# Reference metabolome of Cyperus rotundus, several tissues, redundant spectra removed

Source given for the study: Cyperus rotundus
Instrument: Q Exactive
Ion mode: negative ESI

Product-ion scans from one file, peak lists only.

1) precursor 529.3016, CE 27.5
> [59.013, 210]
> [71.012, 223]
> [75.007, 181]
> [85.028, 264]
> [87.007, 84]
> [95.013, 75]
> [99.007, 129]
> [113.023, 372]
> [255.233, 160]
> [267.072, 115]
> [279.233, 775]
> [280.237, 108]
> [480.307, 101]
> [529.302, 1000]

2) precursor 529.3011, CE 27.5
> [59.012, 81]
> [71.013, 62]
> [89.023, 54]
> [101.023, 56]
> [113.096, 43]
> [171.102, 51]
> [183.138, 62]
> [253.092, 253]
> [275.201, 105]
> [293.212, 1000]
> [294.215, 116]

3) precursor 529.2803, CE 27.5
> [117.033, 182]
> [119.049, 491]
> [143.070, 56]
> [145.029, 1000]
> [146.032, 48]
> [163.039, 297]
> [293.212, 54]
> [437.233, 196]
> [455.244, 196]
> [529.280, 467]

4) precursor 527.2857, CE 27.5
> [59.012, 211]
> [71.012, 239]
> [72.992, 73]
> [75.007, 249]
> [85.028, 286]
> [87.008, 115]
> [89.023, 82]
> [95.013, 74]
> [99.008, 126]
> [113.023, 421]
> [267.072, 109]
> [277.217, 638]
> [278.221, 87]
> [527.286, 1000]

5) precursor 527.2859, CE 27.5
> [59.012, 59]
> [101.023, 43]
> [111.080, 78]
> [195.138, 51]
> [253.093, 167]
> [291.196, 1000]
> [292.200, 106]

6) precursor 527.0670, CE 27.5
> [66.008, 307]
> [80.964, 1000]
> [113.023, 297]
> [125.023, 366]
> [139.003, 557]
> [151.003, 466]
> [153.018, 317]
> [178.998, 453]
> [181.013, 268]
> [209.008, 311]
> [225.005, 486]
> [271.025, 264]
> [317.029, 295]
> [333.024, 333]

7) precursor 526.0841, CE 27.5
> [59.013, 142]
> [70.995, 93]
> [120.995, 82]
> [121.028, 149]
> [137.023, 83]
> [149.023, 116]
> [165.019, 135]
> [193.014, 225]
> [221.009, 89]
> [315.051, 185]
> [343.046, 1000]
> [373.056, 113]
> [463.088, 728]
> [464.091, 123]

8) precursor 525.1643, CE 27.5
> [71.012, 75]
> [78.985, 37]
> [79.956, 73]
> [80.964, 494]
> [94.980, 123]
> [134.975, 50]
> [148.990, 50]
> [152.985, 50]
> [153.018, 39]
> [164.985, 109]
> [225.007, 151]
> [257.081, 49]
> [507.152, 45]
> [525.164, 1000]

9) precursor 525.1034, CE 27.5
> [59.013, 435]
> [71.013, 199]
> [125.023, 282]
> [151.003, 182]
> [253.050, 243]
> [281.045, 453]
> [327.217, 189]
> [377.103, 248]
> [403.082, 226]
> [404.090, 1000]
> [405.096, 276]
> [409.129, 284]
> [419.113, 574]
> [437.123, 214]

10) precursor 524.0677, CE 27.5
> [85.028, 58]
> [133.028, 64]
> [151.003, 64]
> [285.040, 1000]
> [286.044, 104]
> [461.073, 276]

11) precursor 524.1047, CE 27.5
> [61.987, 79]
> [133.028, 84]
> [153.018, 113]
> [298.048, 106]
> [299.056, 74]
> [311.056, 156]
> [312.063, 63]
> [313.072, 161]
> [341.066, 1000]
> [342.070, 114]
> [363.181, 60]
> [371.077, 225]
> [461.109, 512]
> [462.112, 94]

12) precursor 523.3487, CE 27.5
> [59.013, 228]
> [71.013, 314]
> [73.028, 76]
> [83.013, 51]
> [85.028, 172]
> [89.023, 107]
> [101.023, 226]
> [113.023, 110]
> [119.034, 46]
> [161.024, 36]
> [161.044, 37]
> [361.296, 244]
> [485.123, 58]
> [523.349, 1000]

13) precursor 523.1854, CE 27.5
> [59.012, 42]
> [71.013, 77]
> [78.985, 48]
> [79.956, 85]
> [80.964, 596]
> [85.028, 40]
> [94.980, 131]
> [101.023, 31]
> [134.975, 43]
> [148.990, 49]
> [152.986, 48]
> [164.986, 108]
> [225.007, 145]
> [523.185, 1000]

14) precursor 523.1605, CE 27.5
> [119.049, 1000]
> [149.023, 90]
> [163.039, 942]
> [164.046, 114]
> [166.026, 59]
> [179.070, 92]
> [181.050, 76]
> [271.024, 51]
> [299.020, 131]
> [300.027, 188]
> [313.036, 136]
> [314.043, 136]
> [315.051, 125]
> [359.113, 130]

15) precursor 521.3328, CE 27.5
> [59.012, 595]
> [71.013, 528]
> [73.028, 103]
> [85.028, 202]
> [89.023, 349]
> [95.013, 55]
> [101.023, 398]
> [113.023, 198]
> [119.034, 162]
> [161.045, 77]
> [179.055, 60]
> [201.149, 88]
> [359.280, 302]
> [521.333, 1000]

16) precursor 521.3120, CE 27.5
> [105.033, 111]
> [132.021, 46]
> [133.029, 402]
> [134.037, 95]
> [160.016, 280]
> [161.024, 207]
> [175.039, 696]
> [193.050, 44]
> [271.228, 72]
> [415.249, 91]
> [429.264, 221]
> [447.275, 398]
> [448.278, 66]
> [521.312, 1000]

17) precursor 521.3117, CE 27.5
> [105.033, 111]
> [133.028, 432]
> [134.037, 101]
> [160.016, 288]
> [161.023, 237]
> [175.039, 702]
> [176.042, 49]
> [193.050, 66]
> [271.228, 98]
> [415.249, 100]
> [429.264, 255]
> [447.275, 454]
> [448.279, 74]
> [521.312, 1000]

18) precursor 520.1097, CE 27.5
> [109.028, 209]
> [125.023, 253]
> [133.028, 216]
> [137.023, 245]
> [165.018, 211]
> [167.034, 231]
> [179.034, 178]
> [193.014, 266]
> [327.050, 368]
> [382.056, 461]
> [400.067, 1000]
> [447.091, 251]
> [502.098, 423]
> [520.109, 918]

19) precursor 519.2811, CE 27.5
> [59.012, 1000]
> [71.012, 56]
> [85.028, 46]
> [101.023, 41]
> [315.014, 73]
> [343.082, 43]
> [399.239, 40]
> [417.249, 57]
> [459.258, 69]

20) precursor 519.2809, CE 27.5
> [59.013, 1000]
> [113.023, 43]
> [399.238, 138]

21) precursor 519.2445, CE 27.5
> [59.013, 254]
> [61.987, 61]
> [71.012, 78]
> [89.023, 52]
> [101.023, 53]
> [116.927, 44]
> [179.143, 55]
> [195.139, 86]
> [205.122, 80]
> [223.133, 1000]
> [224.137, 72]
> [253.093, 181]
> [459.226, 107]

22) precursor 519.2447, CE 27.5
> [59.013, 783]
> [69.033, 115]
> [71.013, 301]
> [73.028, 287]
> [83.013, 82]
> [85.028, 159]
> [89.023, 113]
> [101.023, 294]
> [113.023, 181]
> [136.016, 680]
> [151.039, 1000]
> [185.008, 92]
> [357.134, 970]
> [358.138, 118]

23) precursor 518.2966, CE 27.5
> [59.012, 51]
> [61.987, 1000]
> [121.028, 246]
> [135.044, 117]
> [313.071, 52]

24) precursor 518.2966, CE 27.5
> [61.987, 470]
> [78.958, 581]
> [96.968, 46]
> [152.995, 1000]
> [431.220, 199]

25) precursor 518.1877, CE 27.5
> [59.012, 624]
> [61.987, 1000]
> [71.012, 131]
> [73.028, 110]
> [83.013, 53]
> [85.028, 56]
> [101.023, 148]
> [113.023, 62]
> [161.044, 49]
> [285.040, 66]
> [314.043, 107]
> [315.051, 92]

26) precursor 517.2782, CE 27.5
> [80.915, 72]
> [133.028, 88]
> [134.036, 80]
> [135.044, 299]
> [137.023, 46]
> [161.023, 202]
> [179.034, 159]
> [435.274, 1000]
> [436.278, 182]

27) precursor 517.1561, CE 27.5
> [59.012, 110]
> [71.012, 121]
> [85.028, 130]
> [87.007, 89]
> [132.020, 126]
> [134.036, 580]
> [149.060, 103]
> [160.016, 566]
> [175.039, 1000]
> [193.050, 973]
> [235.061, 184]
> [265.071, 92]
> [337.093, 102]
> [517.157, 574]

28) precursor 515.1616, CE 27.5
> [59.012, 221]
> [71.013, 229]
> [73.028, 208]
> [88.039, 203]
> [89.023, 255]
> [93.033, 464]
> [111.044, 200]
> [130.050, 199]
> [137.023, 174]
> [153.018, 265]
> [173.009, 202]
> [173.045, 1000]
> [191.055, 294]
> [341.109, 677]

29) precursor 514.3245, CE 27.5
> [61.987, 1000]

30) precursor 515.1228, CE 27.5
> [79.956, 890]
> [80.964, 87]
> [151.003, 141]
> [166.026, 315]
> [181.050, 343]
> [297.040, 126]
> [312.064, 153]
> [327.087, 298]
> [342.111, 419]
> [357.134, 646]
> [375.145, 117]
> [405.155, 357]
> [406.159, 63]
> [515.123, 1000]

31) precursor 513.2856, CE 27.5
> [78.958, 45]
> [117.034, 211]
> [119.049, 527]
> [145.029, 1000]
> [146.032, 42]
> [152.995, 61]
> [163.039, 291]
> [277.217, 172]
> [421.238, 276]
> [422.242, 41]
> [439.248, 223]
> [513.286, 474]

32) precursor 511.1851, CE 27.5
> [71.013, 81]
> [78.985, 63]
> [79.956, 101]
> [80.964, 654]
> [85.028, 37]
> [94.980, 151]
> [134.975, 51]
> [148.990, 60]
> [152.985, 56]
> [164.985, 112]
> [211.133, 32]
> [225.007, 167]
> [299.044, 32]
> [511.185, 1000]

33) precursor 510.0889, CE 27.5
> [61.987, 86]
> [284.033, 415]
> [285.040, 1000]
> [286.044, 86]
> [327.051, 79]
> [447.093, 825]
> [448.097, 109]

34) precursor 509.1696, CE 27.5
> [71.013, 81]
> [78.985, 55]
> [79.956, 90]
> [80.964, 640]
> [85.028, 33]
> [94.980, 156]
> [106.980, 35]
> [122.975, 29]
> [134.975, 49]
> [148.990, 64]
> [152.985, 57]
> [164.985, 114]
> [225.007, 145]
> [509.169, 1000]

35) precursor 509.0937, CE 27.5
> [57.033, 82]
> [83.012, 134]
> [109.028, 72]
> [125.023, 1000]
> [126.027, 44]
> [149.023, 120]
> [151.003, 176]
> [153.018, 651]
> [167.034, 98]
> [179.034, 53]
> [311.082, 41]
> [327.050, 70]
> [437.107, 66]
> [447.094, 67]

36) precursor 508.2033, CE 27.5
> [59.012, 62]
> [61.987, 1000]
> [78.958, 85]
> [300.028, 44]
> [315.051, 42]

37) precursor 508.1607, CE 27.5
> [61.987, 1000]
> [78.958, 47]
> [311.222, 172]

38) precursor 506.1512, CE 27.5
> [59.012, 227]
> [61.987, 1000]
> [71.013, 135]
> [73.028, 124]
> [101.023, 155]
> [161.023, 114]
> [271.025, 127]
> [299.019, 478]
> [300.027, 339]
> [301.035, 268]
> [313.035, 520]
> [314.043, 341]
> [315.051, 279]
> [463.104, 455]

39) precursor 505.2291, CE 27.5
> [59.013, 203]
> [209.118, 1000]
> [210.121, 95]
> [253.093, 100]

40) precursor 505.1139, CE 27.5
> [121.028, 1000]
> [313.072, 54]
> [417.098, 96]
> [505.111, 72]

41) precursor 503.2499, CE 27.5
> [59.013, 1000]
> [71.012, 175]
> [73.028, 64]
> [85.028, 167]
> [89.023, 62]
> [101.023, 91]
> [109.028, 75]
> [113.023, 123]
> [135.044, 77]
> [137.023, 54]
> [161.044, 53]
> [341.066, 125]
> [399.238, 95]
> [417.248, 54]

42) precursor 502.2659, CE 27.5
> [61.987, 1000]
> [277.217, 75]

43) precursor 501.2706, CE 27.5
> [59.012, 1000]
> [101.023, 47]

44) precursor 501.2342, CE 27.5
> [59.012, 1000]
> [71.013, 287]
> [73.028, 213]
> [83.013, 70]
> [85.028, 118]
> [89.023, 103]
> [101.023, 188]
> [113.023, 122]
> [119.049, 166]
> [120.081, 51]
> [121.028, 72]
> [161.045, 66]
> [163.039, 56]
> [164.071, 63]

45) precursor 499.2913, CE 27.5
> [59.012, 1000]
> [71.012, 49]
> [113.023, 70]
> [277.217, 793]
> [278.221, 88]

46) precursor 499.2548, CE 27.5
> [59.013, 1000]
> [71.012, 44]
> [73.028, 45]
> [101.023, 66]

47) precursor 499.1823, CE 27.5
> [55.018, 52]
> [59.013, 1000]
> [71.013, 183]
> [85.028, 264]
> [89.023, 63]
> [101.023, 65]
> [113.023, 54]
> [125.023, 110]
> [131.034, 41]
> [148.052, 264]
> [163.076, 167]
> [191.019, 52]
> [275.077, 239]
> [293.088, 60]

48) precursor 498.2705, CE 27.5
> [61.987, 1000]
> [135.044, 53]
> [435.275, 181]

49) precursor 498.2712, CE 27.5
> [61.987, 1000]
> [435.275, 70]

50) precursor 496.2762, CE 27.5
> [61.987, 1000]
> [271.228, 44]
> [433.281, 160]

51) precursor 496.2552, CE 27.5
> [61.987, 1000]
> [135.044, 59]
> [161.023, 54]
> [433.259, 239]
> [434.263, 41]

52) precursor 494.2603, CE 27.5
> [61.987, 1000]
> [269.212, 60]
> [431.265, 194]

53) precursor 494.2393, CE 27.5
> [61.987, 1000]
> [135.044, 79]
> [161.023, 73]
> [431.243, 279]
> [432.246, 46]

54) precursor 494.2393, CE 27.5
> [61.987, 1000]
> [135.044, 60]
> [161.024, 74]
> [179.034, 41]
> [431.244, 262]
> [432.248, 54]

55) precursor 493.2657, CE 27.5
> [59.013, 1000]
> [71.013, 413]
> [74.990, 139]
> [85.028, 183]
> [89.023, 636]
> [101.023, 243]
> [113.023, 206]
> [119.034, 243]
> [120.995, 680]
> [136.990, 98]
> [161.045, 94]
> [179.055, 323]
> [285.041, 159]
> [313.035, 236]

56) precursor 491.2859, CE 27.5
> [59.013, 211]
> [71.012, 138]
> [85.028, 30]
> [89.023, 101]
> [99.080, 80]
> [101.023, 101]
> [113.023, 43]
> [119.034, 32]
> [129.091, 127]
> [153.128, 58]
> [199.133, 24]
> [329.233, 284]
> [330.237, 32]
> [491.286, 1000]

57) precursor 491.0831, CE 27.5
> [59.013, 83]
> [85.028, 75]
> [107.013, 74]
> [113.023, 96]
> [121.028, 65]
> [135.044, 309]
> [151.003, 389]
> [165.018, 92]
> [285.038, 69]
> [286.041, 63]
> [287.056, 345]
> [300.027, 252]
> [315.051, 1000]
> [316.054, 103]

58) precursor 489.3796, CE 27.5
> [59.012, 1000]

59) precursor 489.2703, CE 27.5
> [59.012, 156]
> [71.012, 121]
> [85.028, 78]
> [101.023, 77]
> [113.023, 54]
> [155.107, 68]
> [171.102, 143]
> [211.134, 144]
> [229.144, 328]
> [291.197, 43]
> [309.206, 39]
> [327.218, 159]
> [373.260, 42]
> [489.271, 1000]

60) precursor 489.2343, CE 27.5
> [59.013, 1000]
